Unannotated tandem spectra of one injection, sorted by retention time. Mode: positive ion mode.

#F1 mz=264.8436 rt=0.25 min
90.0538[6]
112.8935[14]
122.0709[21]
130.1073[23]
132.0755[46]
136.0464[58]
138.0525[33]
144.0462[12]
152.0208[100]
154.0255[5]
154.0567[15]
164.9282[4]
196.8761[5]

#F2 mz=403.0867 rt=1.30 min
105.0329[35]
134.0605[5]
196.0563[6]
223.0919[7]
224.0283[100]
224.0896[5]
225.0318[11]
225.1096[9]
227.1338[7]
295.1039[12]
300.0800[11]
383.0848[5]

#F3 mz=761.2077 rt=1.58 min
232.9849[8]
287.0987[100]
288.1040[17]
309.0813[12]

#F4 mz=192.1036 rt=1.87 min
69.0680[10]
73.0629[5]
83.0602[6]
110.0690[17]
115.0741[5]
123.0402[10]
138.0639[100]

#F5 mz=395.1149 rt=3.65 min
123.0418[100]
124.0449[10]
163.0741[6]
187.1097[8]
203.0003[13]

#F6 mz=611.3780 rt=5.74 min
180.1004[48]
181.1035[4]
194.1165[100]
195.1192[14]

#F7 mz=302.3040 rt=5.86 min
102.0902[5]
284.2947[11]
302.3049[100]

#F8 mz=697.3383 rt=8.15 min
337.0217[16]
393.0859[24]
394.0857[5]
469.1135[4]
525.1789[32]
526.1829[5]
581.2424[100]
582.2469[37]
583.2525[10]
637.3064[72]
638.3090[28]
639.3103[7]
659.2868[38]
660.2889[11]

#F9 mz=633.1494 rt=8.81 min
181.0811[6]
183.0622[5]
223.0608[6]
357.0655[5]
633.1517[100]

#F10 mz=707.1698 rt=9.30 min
123.0402[3]
184.0742[2]
195.1015[2]
197.0748[3]
223.0869[2]
224.0636[3]
225.0430[3]
239.0847[2]
253.1036[3]
283.0466[2]
298.0813[2]
355.0685[4]
356.0716[4]
357.0660[5]
358.0666[2]
361.0211[3]
369.1416[2]
371.1003[2]
707.1686[100]

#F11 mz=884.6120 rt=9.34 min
209.0752[1]
253.1423[1]
353.1935[1]
884.6077[100]

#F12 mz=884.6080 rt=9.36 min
123.0384[2]
137.0563[3]
197.0785[2]
255.1110[2]
307.1620[2]
884.6099[100]

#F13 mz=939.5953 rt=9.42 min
123.0404[1]
197.0786[1]
255.1216[2]
415.1716[4]
471.2362[2]
472.2410[2]
527.2935[1]
528.3020[1]
582.2437[1]
583.2195[1]
676.3547[1]
937.5787[6]
939.5963[100]

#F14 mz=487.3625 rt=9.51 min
153.0878[5]
179.0670[6]
181.0806[5]
209.0757[8]
271.1158[5]
295.1541[5]
487.3612[100]

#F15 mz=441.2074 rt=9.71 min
121.0640[49]
123.0388[89]
123.0793[48]
137.0544[39]
163.0734[71]
177.0877[61]
177.1263[42]
181.0808[48]
193.0790[54]
197.0765[42]
209.0761[100]
223.0961[42]
235.1304[41]
237.1139[84]
251.0923[70]
267.1205[44]
293.1337[37]
295.1510[40]
439.2222[55]
441.2095[47]

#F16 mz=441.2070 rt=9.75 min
99.0419[26]
123.0390[100]
125.0160[25]
137.0589[36]
181.0797[34]
195.0944[32]
207.0988[30]
209.0738[39]
237.1099[63]
251.1226[48]
253.1042[48]
281.1268[34]
295.1476[28]
439.2151[60]

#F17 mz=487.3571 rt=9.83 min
114.0651[5]
123.0397[9]
181.0853[8]
205.1179[5]
209.0780[12]
223.0964[6]
255.1196[8]
271.1136[4]
281.1324[5]
371.1837[4]
487.3613[100]

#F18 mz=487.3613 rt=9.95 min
165.0862[5]
181.0788[6]
197.0775[8]
209.0800[7]
211.0926[7]
251.1243[7]
271.1125[5]
485.2708[6]
487.3614[100]

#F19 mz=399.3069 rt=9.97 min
83.0852[8]
121.0615[13]
137.0546[7]
165.0877[6]
181.0834[6]
197.0779[7]
209.0762[9]
237.1069[7]
255.1173[5]
267.1180[8]
283.1119[5]
329.1560[5]
338.3353[7]
397.1813[6]
399.3080[100]

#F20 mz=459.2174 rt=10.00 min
123.0425[16]
169.0450[7]
181.0828[10]
197.0775[10]
237.1171[7]
255.1191[6]
403.2750[7]
457.3472[100]

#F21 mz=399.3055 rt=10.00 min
121.0627[10]
123.0406[19]
137.0535[11]
165.0884[9]
181.0827[9]
207.0983[7]
209.0778[14]
323.1430[6]
340.3565[6]
397.1790[6]
399.3082[100]

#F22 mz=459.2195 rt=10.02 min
123.0409[15]
137.0526[7]
139.0650[5]
197.0839[7]
329.1579[5]
457.3483[100]

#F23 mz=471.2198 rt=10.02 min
123.0405[68]
137.0573[56]
181.0829[100]
193.0781[33]
197.0751[70]
251.1190[52]
253.1040[41]
267.1143[48]

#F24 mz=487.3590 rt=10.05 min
123.0384[5]
137.0563[5]
197.0783[6]
209.0759[5]
251.1219[5]
487.3596[100]

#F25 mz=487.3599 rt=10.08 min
121.0622[5]
123.0424[8]
181.0825[10]
197.0771[5]
207.0592[4]
209.0805[5]
239.1268[4]
487.3614[100]

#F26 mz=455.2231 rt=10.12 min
123.0419[45]
181.0798[53]
193.0840[41]
197.0780[38]
209.0771[100]
211.0963[36]
237.1070[50]
237.1405[37]
251.1324[39]
255.1200[45]
261.1396[38]
323.1463[37]

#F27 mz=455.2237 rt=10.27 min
121.0642[32]
123.0392[74]
193.0797[68]
195.0951[39]
207.0956[36]
209.0757[100]
223.0934[50]
237.1076[62]
295.1526[41]
309.1290[42]
323.1496[42]
455.2242[31]

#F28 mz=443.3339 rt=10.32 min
111.0830[3]
123.0397[4]
135.0759[2]
165.0854[3]
181.0827[3]
197.0800[3]
223.0913[3]
237.1062[5]
255.1183[4]
279.1211[2]
443.3330[100]

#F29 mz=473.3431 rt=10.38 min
113.0595[6]
123.0404[14]
124.0445[4]
137.0543[7]
163.0708[5]
181.0831[4]
197.0742[7]
209.0792[7]
253.1413[5]
255.1216[5]
473.3444[100]

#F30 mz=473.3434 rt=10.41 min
109.0645[6]
123.0430[13]
137.0542[8]
181.0814[6]
191.0659[6]
197.0725[7]
283.1122[5]
473.3415[100]

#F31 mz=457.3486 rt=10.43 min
123.0399[11]
165.0526[5]
181.0792[8]
195.0966[4]
197.0758[6]
209.0771[8]
211.0931[4]
237.1085[9]
251.1260[4]
269.1302[5]
311.1443[4]
457.3472[100]

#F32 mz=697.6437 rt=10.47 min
89.0566[5]
109.1003[6]
114.0676[5]
137.0549[8]
207.0957[4]
223.0984[4]
235.1299[5]
237.1109[4]
279.1140[4]
695.4351[4]
697.6471[100]

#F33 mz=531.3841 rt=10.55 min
123.0409[14]
125.0963[5]
137.0568[9]
153.0532[6]
169.0868[5]
173.0789[5]
181.0845[10]
197.0719[8]
209.0726[7]
223.0912[7]
237.1064[5]
239.1250[7]
251.1261[6]
255.1190[7]
271.1146[5]
529.3515[5]
531.3828[100]

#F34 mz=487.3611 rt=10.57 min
123.0400[7]
123.0781[4]
138.0611[3]
139.0707[3]
181.0804[3]
197.0768[7]
207.0969[3]
209.0748[8]
337.1895[3]
485.2360[5]
485.3401[4]
487.3604[100]

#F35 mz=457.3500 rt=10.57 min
123.0408[22]
135.1172[5]
137.0547[6]
165.0858[8]
181.0815[17]
195.0953[7]
207.1016[7]
209.0767[7]
251.1253[7]
267.1213[6]
309.1345[6]
311.1449[5]
457.3492[100]

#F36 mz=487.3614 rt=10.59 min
123.0399[7]
179.0677[3]
209.0752[4]
223.0967[4]
485.2010[3]
485.3393[3]
487.3609[100]

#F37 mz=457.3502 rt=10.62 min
123.0403[10]
137.0591[11]
181.0796[5]
183.0626[10]
195.0959[6]
197.0781[10]
211.0909[6]
221.0749[5]
253.1390[6]
267.1127[5]
295.1469[5]
455.2624[8]
457.3519[100]

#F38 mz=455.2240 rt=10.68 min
123.0409[100]
137.0549[42]
153.0498[82]
179.0659[44]
181.0824[43]
193.0841[49]
197.0740[38]
209.0762[91]
237.1122[39]
295.1485[33]
452.2811[34]
453.2161[36]
455.2210[42]

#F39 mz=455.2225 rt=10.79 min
123.0416[100]
137.0583[46]
163.0701[30]
177.0862[32]
179.0665[31]
193.0807[32]
197.0755[37]
209.0756[65]
221.1111[34]
237.1047[53]
253.1371[33]
267.1185[94]
453.2513[30]

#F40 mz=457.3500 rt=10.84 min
123.0388[21]
137.0558[5]
177.0871[5]
179.0648[5]
181.0804[5]
191.0708[4]
193.0800[5]
195.0950[5]
209.0775[4]
237.1063[4]
251.1275[4]
295.1507[6]
455.2517[6]
455.3383[5]
457.3502[100]

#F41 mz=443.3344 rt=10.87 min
123.0397[8]
137.0546[5]
163.0728[4]
181.0837[7]
193.0810[4]
223.0887[3]
237.1094[6]
238.1105[3]
251.1224[3]
255.1185[4]
441.3486[3]
443.3328[100]

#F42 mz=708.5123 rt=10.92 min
439.2030[15]
495.2661[78]
496.2697[28]
497.2726[5]
551.3279[100]
552.3318[35]
553.3386[9]
607.3914[98]
608.3940[40]
609.4031[9]
663.4545[79]
664.4578[40]
665.4639[9]
708.5095[19]

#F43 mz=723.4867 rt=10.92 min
439.2038[5]
495.2650[30]
496.2682[10]
551.3280[35]
552.3318[13]
607.3907[34]
608.3956[14]
663.4548[23]
664.4589[11]
685.4362[100]
686.4391[32]

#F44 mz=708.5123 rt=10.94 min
439.2055[14]
495.2650[83]
496.2684[25]
497.2718[5]
551.3288[100]
552.3322[31]
553.3369[8]
607.3906[95]
608.3945[39]
609.3982[10]
663.4542[82]
664.4553[38]
665.4618[7]
708.5074[22]

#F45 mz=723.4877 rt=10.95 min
495.2667[21]
496.2686[9]
551.3284[27]
552.3299[10]
607.3911[26]
608.3959[10]
663.4525[17]
664.4557[7]
685.4360[100]
686.4390[33]

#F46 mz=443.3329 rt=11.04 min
121.0620[3]
123.0416[11]
179.0657[7]
181.0801[4]
183.0596[4]
193.0856[4]
195.0972[4]
237.1054[3]
253.1051[5]
441.2495[4]
443.3326[100]

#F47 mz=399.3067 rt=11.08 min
123.0397[13]
137.0554[8]
207.0959[6]
209.0808[14]
237.1073[6]
251.1253[5]
267.1222[9]
399.3067[100]

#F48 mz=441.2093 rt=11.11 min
121.0603[41]
123.0380[83]
135.0783[31]
137.0576[43]
179.0675[57]
179.1032[40]
181.0816[38]
183.0600[39]
193.0795[36]
197.0758[35]
209.0784[57]
210.0809[31]
211.0959[32]
235.1277[28]
237.1070[100]
251.1178[42]
253.1075[34]
255.1182[36]
351.1833[31]
439.2190[35]

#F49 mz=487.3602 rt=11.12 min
123.0390[6]
163.0737[4]
487.3605[100]

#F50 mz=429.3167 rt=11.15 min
123.0390[11]
137.0556[5]
179.0599[6]
209.0771[12]
427.2746[6]
427.3008[13]
429.3168[100]

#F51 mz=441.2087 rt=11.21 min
121.0611[65]
123.0395[43]
151.0696[37]
179.0647[32]
193.0824[53]
197.0761[30]
209.0779[42]
237.1073[100]
251.0936[37]
253.1087[35]
253.1431[41]
255.1216[58]
263.1250[27]
295.1548[37]
309.1266[32]
309.1700[37]
311.1501[60]

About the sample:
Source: Homo sapiens
MS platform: maXis
Treatment: shipping simulation
Material: urine
Study: Urine Storage Study 5.16.22
Accession: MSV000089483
